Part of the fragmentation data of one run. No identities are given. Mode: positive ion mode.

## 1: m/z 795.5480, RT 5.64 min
130.057:6 184.056:7 184.075:7 298.107:7 308.947:6 316.873:6 342.213:7 365.116:7 385.124:8 499.117:7 599.240:7 664.238:7 707.095:8 731.468:9 736.650:8 737.075:7 759.394:8 795.545:100

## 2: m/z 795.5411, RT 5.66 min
266.183:6 293.110:4 293.145:4 325.132:4 404.114:4 405.244:5 420.977:4 465.205:5 473.727:5 481.298:6 502.594:4 517.678:6 536.555:4 640.959:4 649.037:5 750.018:6 793.587:5 795.546:100

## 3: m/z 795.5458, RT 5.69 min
142.945:4 221.019:3 382.745:5 421.286:3 535.343:3 536.505:4 565.197:3 596.880:4 599.767:4 623.050:3 656.797:3 693.910:3 743.488:4 757.394:5 757.795:4 766.676:4 780.892:5 795.543:100

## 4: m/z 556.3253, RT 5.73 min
79.065:9 86.062:8 128.072:8 133.064:7 146.085:100 147.087:10 244.069:9 261.125:8 313.276:46 436.133:8 447.201:12 448.086:8 504.498:8 505.792:7 520.277:7 538.297:9 554.330:8 556.327:88

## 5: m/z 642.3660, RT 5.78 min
126.026:47 136.928:50 154.931:52 161.130:48 188.094:55 199.030:53 208.965:50 340.311:55 474.807:70 492.166:57 520.513:83 539.267:82 557.274:100 594.003:58 607.366:65 622.024:73 625.348:65 642.366:60

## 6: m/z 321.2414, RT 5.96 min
97.066:8 131.003:6 149.141:6 166.052:13 178.059:7 179.180:8 228.981:7 243.097:9 245.221:7 263.240:13 272.059:9 276.032:12 297.872:6 303.766:8 309.044:8 315.036:7 319.225:11 321.238:100

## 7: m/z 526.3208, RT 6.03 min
85.106:7 87.966:8 88.044:28 106.053:22 155.016:19 173.024:7 213.174:7 272.030:7 339.288:9 341.308:100 342.305:46 354.306:12 421.270:17 422.277:14 491.069:8 508.310:11 524.273:7 526.319:14

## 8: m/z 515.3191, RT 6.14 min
104.113:11 184.081:17 185.048:9 231.095:9 261.049:14 284.044:8 314.281:8 413.793:10 415.314:11 416.176:10 439.228:14 451.265:18 452.280:10 459.249:18 491.009:12 493.324:9 513.248:10 515.324:100

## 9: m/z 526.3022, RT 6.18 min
89.052:5 106.055:6 151.149:4 155.013:4 173.024:15 177.118:6 260.052:9 339.286:8 341.305:100 342.311:16 354.303:10 355.301:7 421.265:10 442.214:5 480.681:4 508.300:13 509.295:5 523.474:5

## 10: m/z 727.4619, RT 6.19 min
125.139:10 134.094:7 140.076:13 184.075:38 301.025:9 305.216:7 371.002:8 387.002:7 391.191:8 420.962:7 495.286:12 512.894:9 599.192:9 655.358:8 685.195:8 709.528:13 725.550:9 727.454:100

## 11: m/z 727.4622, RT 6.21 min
157.055:8 171.068:8 184.072:22 233.236:9 249.134:9 386.809:8 403.081:10 511.461:10 528.830:8 550.241:9 640.822:8 641.346:11 650.815:9 672.050:9 678.000:12 683.279:12 725.444:9 727.459:100

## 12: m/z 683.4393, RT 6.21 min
144.059:5 172.098:7 174.010:4 193.042:4 221.102:5 373.028:5 389.314:5 422.870:4 440.246:4 597.319:5 612.069:6 612.266:5 656.982:7 661.851:7 665.086:4 665.428:4 681.838:7 683.437:100

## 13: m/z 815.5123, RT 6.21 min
98.885:12 160.965:10 184.077:42 185.074:10 328.084:9 375.196:10 410.011:11 437.204:9 480.184:9 510.187:8 552.538:12 553.530:10 625.418:9 680.825:14 725.008:10 739.552:10 813.617:11 815.517:100

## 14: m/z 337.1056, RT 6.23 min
156.018:6 175.149:5 179.065:6 192.931:5 206.934:5 210.942:5 218.087:7 222.068:5 267.144:5 289.149:5 290.164:5 291.100:5 303.172:10 319.260:6 324.907:8 329.917:5 335.259:9 337.105:100

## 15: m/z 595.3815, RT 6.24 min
114.054:5 140.998:3 146.084:3 161.030:4 185.799:4 206.929:4 230.902:4 243.129:4 299.279:4 302.166:6 432.873:4 468.983:4 491.863:11 509.273:9 533.946:4 553.363:4 592.339:4 595.384:100

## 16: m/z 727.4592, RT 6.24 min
113.065:4 170.092:3 179.181:3 184.078:15 185.084:3 227.130:6 244.134:3 278.898:3 287.150:4 495.234:3 586.567:3 623.849:3 624.154:5 641.350:3 681.462:4 682.533:3 724.015:3 727.462:100

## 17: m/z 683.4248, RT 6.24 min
99.042:2 185.095:2 186.094:2 200.103:2 243.125:4 250.082:2 259.123:2 265.944:2 295.118:2 297.068:2 347.060:3 439.217:3 528.806:2 597.278:3 597.323:5 598.312:3 612.092:3 683.433:100

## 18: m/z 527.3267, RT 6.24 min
88.045:10 106.054:7 155.018:11 173.025:14 186.016:4 260.061:5 261.062:6 278.299:4 339.294:5 341.309:100 342.307:25 354.296:7 421.285:13 422.271:13 489.476:5 508.267:5 508.314:10 525.229:5

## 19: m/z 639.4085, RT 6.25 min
136.926:1 171.106:1 199.095:2 206.098:2 214.113:2 245.043:2 298.121:1 356.953:2 522.292:1 540.166:1 550.331:2 553.310:2 554.291:2 559.130:1 563.777:1 636.465:2 637.301:2 639.410:100

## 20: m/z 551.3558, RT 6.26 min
127.041:2 173.130:3 215.097:3 341.304:7 377.283:4 387.102:3 387.686:2 411.313:3 415.777:3 429.854:3 477.156:3 477.526:3 492.397:4 505.204:4 509.556:4 509.917:3 548.293:4 551.355:100

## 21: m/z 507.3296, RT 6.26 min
133.106:8 142.031:31 161.136:9 167.105:4 171.059:6 177.168:4 215.098:8 218.987:4 369.325:7 369.355:11 396.471:4 407.004:5 449.040:4 464.544:4 489.833:4 490.954:4 505.336:5 507.330:100

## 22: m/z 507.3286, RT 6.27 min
107.094:4 119.092:4 135.121:6 142.029:18 161.138:4 179.181:6 242.293:5 286.165:5 287.269:4 313.301:5 319.102:5 337.312:5 338.923:4 369.345:4 421.221:8 483.969:5 485.990:6 507.330:100

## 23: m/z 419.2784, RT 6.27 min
148.081:5 188.966:6 270.974:6 286.174:7 298.873:7 337.194:5 338.041:5 343.200:7 354.243:9 363.077:9 371.213:8 371.329:7 377.170:7 379.170:5 389.117:9 406.064:6 417.253:6 419.276:100

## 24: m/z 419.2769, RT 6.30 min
95.065:3 165.062:3 186.057:3 254.011:3 265.129:2 311.219:3 317.042:3 321.218:3 335.163:3 339.213:9 355.195:3 357.233:16 372.185:2 375.248:4 385.309:2 397.210:2 417.267:2 419.279:100

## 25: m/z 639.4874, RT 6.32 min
321.210:14 322.212:2 339.221:94 340.226:16 341.224:3 343.215:2 357.233:77 358.233:17 375.243:36 376.246:7 639.489:100

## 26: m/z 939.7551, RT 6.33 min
321.212:8 339.222:41 340.225:8 345.238:9 357.232:42 358.236:9 375.243:22 376.248:4 639.487:100 640.492:38 641.492:8

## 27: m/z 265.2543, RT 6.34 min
93.079:7 94.077:7 95.089:15 108.090:6 109.106:10 111.125:9 121.105:11 122.114:6 135.121:25 149.137:15 151.147:8 165.169:6 177.170:6 191.179:10 247.244:47 248.248:14 259.128:10 265.257:100

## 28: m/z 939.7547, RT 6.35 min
321.214:9 323.258:6 339.222:45 340.221:6 345.236:4 357.229:54 358.236:8 375.243:26 376.240:3 377.245:3 411.322:3 639.488:100 640.356:3 640.499:34 641.489:8 642.471:3 644.001:3 801.062:3

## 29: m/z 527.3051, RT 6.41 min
88.042:9 106.056:23 155.013:7 173.023:5 174.147:5 186.024:6 201.171:4 341.246:8 341.306:100 342.309:39 354.304:12 397.240:4 421.235:6 421.273:14 505.247:6 505.710:5 508.307:14 509.308:4

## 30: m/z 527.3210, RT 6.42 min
88.043:16 106.054:11 155.011:11 173.022:13 242.037:7 256.961:4 260.055:8 341.303:100 342.315:28 343.310:5 354.304:13 360.756:5 419.228:5 421.272:16 422.273:5 504.732:5 508.297:6 509.324:5

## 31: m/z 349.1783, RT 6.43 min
182.954:7 195.915:7 241.783:5 244.874:6 264.273:5 267.159:8 288.918:7 291.152:5 294.999:6 295.110:9 336.836:10 339.003:6 341.300:6 347.254:6 347.303:9 349.177:100

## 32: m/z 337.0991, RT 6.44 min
80.954:66 136.049:80 229.133:100 238.938:66 276.983:46 281.115:60 332.260:57 335.276:49

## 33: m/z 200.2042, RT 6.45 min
84.965:9 85.074:10 112.115:8 114.979:10 127.117:9 134.012:5 149.084:6 156.985:7 175.120:5 176.972:5 182.200:6 200.203:100

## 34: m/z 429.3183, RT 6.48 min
95.021:9 128.959:6 140.074:8 162.114:6 162.949:6 165.102:7 247.138:7 261.118:10 285.997:7 289.898:7 331.363:8 373.162:8 385.103:7 385.977:7 406.180:9 427.318:5 427.351:5 429.315:100

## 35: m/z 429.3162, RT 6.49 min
95.084:7 99.990:6 171.096:7 228.987:9 229.137:6 313.281:6 314.711:6 337.010:6 341.300:6 353.675:5 362.214:6 385.276:9 390.163:6 397.189:5 416.186:9 426.356:6 427.358:11 429.321:100

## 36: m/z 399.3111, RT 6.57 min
164.039:6 171.106:7 184.070:5 198.971:8 216.923:7 239.133:12 283.267:8 297.297:8 309.253:5 327.220:7 330.915:6 335.135:8 339.212:7 356.221:6 368.903:6 379.007:8 380.187:10 399.312:100

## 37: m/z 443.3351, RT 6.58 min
148.013:5 196.978:6 218.029:5 218.199:7 235.080:5 242.992:5 261.054:5 272.062:5 275.153:4 327.053:6 377.261:6 379.964:5 381.190:6 415.084:5 422.810:6 427.333:5 440.281:5 443.334:100

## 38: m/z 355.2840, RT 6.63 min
77.009:5 95.092:11 109.105:7 118.929:6 137.100:4 172.950:4 204.133:6 212.089:6 214.925:10 221.157:5 224.137:8 263.235:4 265.273:8 300.163:4 307.919:5 331.297:15 347.161:5 355.281:100

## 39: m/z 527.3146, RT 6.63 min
88.042:16 106.056:21 155.012:11 173.022:6 339.303:8 341.306:100 342.313:26 352.269:5 353.296:4 354.305:15 355.322:6 419.256:5 421.269:17 435.887:5 508.253:6 508.305:13 525.294:7 525.356:32

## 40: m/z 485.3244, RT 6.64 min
136.909:29 162.115:23 194.950:19 207.177:21 224.179:20 233.016:21 282.280:25 299.026:21 313.261:26 339.223:42 341.308:23 397.262:52 421.421:20 439.941:33 442.233:23 457.040:20 482.359:22 485.322:100

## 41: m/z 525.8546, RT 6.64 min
88.045:11 106.055:17 223.110:5 261.067:4 339.229:6 339.293:6 341.224:5 341.260:7 341.306:100 342.314:13 354.293:8 378.759:5 395.790:5 421.278:13 422.290:6 508.240:4 508.280:4 525.857:8

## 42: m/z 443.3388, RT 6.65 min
90.986:53 95.090:38 131.084:21 159.123:21 215.183:31 225.167:22 243.219:42 249.187:25 261.197:28 299.108:20 338.204:28 339.273:22 357.279:100 384.397:19 391.243:21 396.306:22 398.168:21 401.316:20

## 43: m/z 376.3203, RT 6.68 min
111.083:46 128.961:49 181.209:36 195.088:44 211.068:41 216.979:41 247.089:54 264.276:39 290.979:46 314.985:49 316.243:41 324.184:44 326.188:46 354.782:41 356.280:39 359.342:44 374.238:69 376.316:100

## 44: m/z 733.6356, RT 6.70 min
86.101:4 184.077:100 185.075:12 186.077:4 213.016:4 234.891:5 271.130:4 291.060:6 377.265:4 404.925:4 515.147:4 544.276:4 591.544:6 592.539:4 615.358:4 653.825:4 683.057:4 731.635:10

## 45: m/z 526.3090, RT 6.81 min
88.044:9 106.056:14 155.014:12 173.022:14 184.077:5 260.055:8 274.182:7 339.220:6 339.287:5 341.306:100 341.938:6 342.294:6 342.321:11 354.296:8 421.270:11 422.269:6 508.301:8 524.398:6

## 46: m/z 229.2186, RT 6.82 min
83.054:5 83.068:4 85.071:3 85.106:19 89.065:20 95.090:7 97.103:11 103.080:18 111.088:3 111.121:8 117.097:11 130.988:3 131.112:4 149.138:5 153.135:8 159.141:5 159.975:4 229.219:100

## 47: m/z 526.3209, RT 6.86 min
88.045:28 104.111:10 106.055:28 123.120:9 155.013:19 173.020:8 224.032:8 260.053:13 339.290:16 341.263:8 341.308:100 342.311:32 343.309:11 354.296:23 421.262:18 422.269:9 508.306:25 523.466:8

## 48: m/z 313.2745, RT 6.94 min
76.046:6 83.091:8 84.099:13 85.105:10 105.039:9 109.100:12 125.096:8 141.008:5 149.065:5 150.061:6 163.146:6 183.063:7 191.006:5 209.065:8 240.251:8 254.146:6 275.259:7 313.277:100

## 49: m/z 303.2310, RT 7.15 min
78.992:6 100.081:4 113.067:7 161.139:4 200.112:6 228.990:7 276.966:7 291.138:7 303.229:100

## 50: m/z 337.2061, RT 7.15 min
163.009:23 167.025:18 169.029:29 181.063:25 183.035:20 185.013:22 185.045:33 189.007:54 199.064:19 209.081:27 227.143:21 253.069:21 265.209:21 278.200:23 321.195:30 335.175:43 335.250:49 337.206:100

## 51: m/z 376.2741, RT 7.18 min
95.090:16 96.093:11 111.125:12 117.043:16 119.086:19 131.008:24 178.171:20 255.126:12 265.261:20 287.045:14 330.240:12 339.219:29 339.289:11 352.184:14 353.178:19 357.292:11 360.292:18 376.275:100

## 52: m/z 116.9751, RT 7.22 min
74.944:26 97.359:30 106.528:47 116.978:100

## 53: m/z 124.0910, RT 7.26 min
109.015:7 116.974:5 124.091:100

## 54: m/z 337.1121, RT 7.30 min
80.962:65 93.074:32 107.089:48 149.031:40 161.131:42 185.017:37 218.907:36 221.154:29 272.983:32 277.220:29 335.245:100

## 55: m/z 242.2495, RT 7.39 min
84.082:4 85.102:4 101.111:4 155.979:5 185.087:3 225.239:4 242.251:100

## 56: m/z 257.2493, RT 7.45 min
75.049:5 81.076:5 83.090:6 85.107:16 86.108:4 87.092:4 89.065:26 93.074:5 95.091:6 101.062:5 131.109:6 145.125:9 153.114:3 153.129:6 159.145:5 183.179:4 201.190:5 257.250:100

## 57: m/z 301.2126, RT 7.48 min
81.074:8 82.947:5 89.064:7 95.094:13 103.081:6 183.066:7 186.886:8 198.090:5 240.242:15 258.217:7 258.255:29 259.260:5 265.150:6 276.268:25 281.214:7 299.113:6 301.210:100

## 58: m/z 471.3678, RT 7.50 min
137.136:6 140.070:8 141.074:6 179.103:7 184.890:6 190.060:9 216.926:6 297.304:6 351.220:6 359.184:6 359.290:6 371.244:10 408.308:8 426.920:9 428.236:7 469.290:12 469.348:7 471.365:100

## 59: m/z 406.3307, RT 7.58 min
155.012:5 184.075:14 190.055:5 194.118:5 204.102:6 204.966:6 213.083:5 272.974:5 339.198:4 339.223:9 345.177:5 357.230:14 358.235:7 360.327:35 381.263:5 390.356:6 399.298:6 406.329:100

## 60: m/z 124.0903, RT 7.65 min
81.034:3 81.079:4 84.049:4 102.961:3 115.971:5 124.091:100

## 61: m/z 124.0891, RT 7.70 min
116.980:4 124.091:100

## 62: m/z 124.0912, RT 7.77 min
115.973:5 116.979:3 121.847:7 124.091:100

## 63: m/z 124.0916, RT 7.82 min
83.061:3 107.065:3 124.091:100

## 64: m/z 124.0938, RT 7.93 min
83.066:2 84.955:4 107.061:3 124.091:100

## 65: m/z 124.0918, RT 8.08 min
108.069:3 115.967:4 116.971:2 124.091:100

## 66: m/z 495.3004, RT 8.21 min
80.954:11 88.035:6 107.969:5 184.902:8 187.059:9 191.906:7 214.992:5 226.959:6 264.946:6 282.810:7 284.833:6 304.840:5 310.838:7 358.246:5 394.835:7 395.842:4 400.321:4 495.295:100

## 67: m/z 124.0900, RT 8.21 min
94.070:3 124.090:100

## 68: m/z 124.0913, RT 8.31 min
83.064:3 124.091:100

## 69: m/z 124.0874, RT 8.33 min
82.058:1 83.065:2 101.952:2 115.964:5 116.978:2 124.091:100

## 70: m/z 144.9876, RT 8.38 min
81.036:4 104.047:4 121.969:100 122.004:6 123.967:13 131.964:4 144.989:11

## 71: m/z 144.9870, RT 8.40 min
85.044:5 104.048:4 117.980:6 119.980:4 121.969:100 122.969:8 131.951:6 131.970:10 144.985:20

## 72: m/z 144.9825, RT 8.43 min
104.047:10 119.982:6 121.127:4 121.942:7 121.969:100 131.931:4 144.986:54

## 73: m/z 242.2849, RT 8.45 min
184.869:10 184.982:7 188.101:9 188.856:11 227.128:9 240.240:7 242.289:100

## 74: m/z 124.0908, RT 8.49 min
107.064:3 116.977:2 120.977:2 124.091:100

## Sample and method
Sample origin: Homo sapiens
MS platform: impact
Extract: ethanol-water (9:1)
Time: day 12
Clinical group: healthy
Method: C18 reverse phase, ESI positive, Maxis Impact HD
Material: feces
Project: Malawi Legume Study
MassIVE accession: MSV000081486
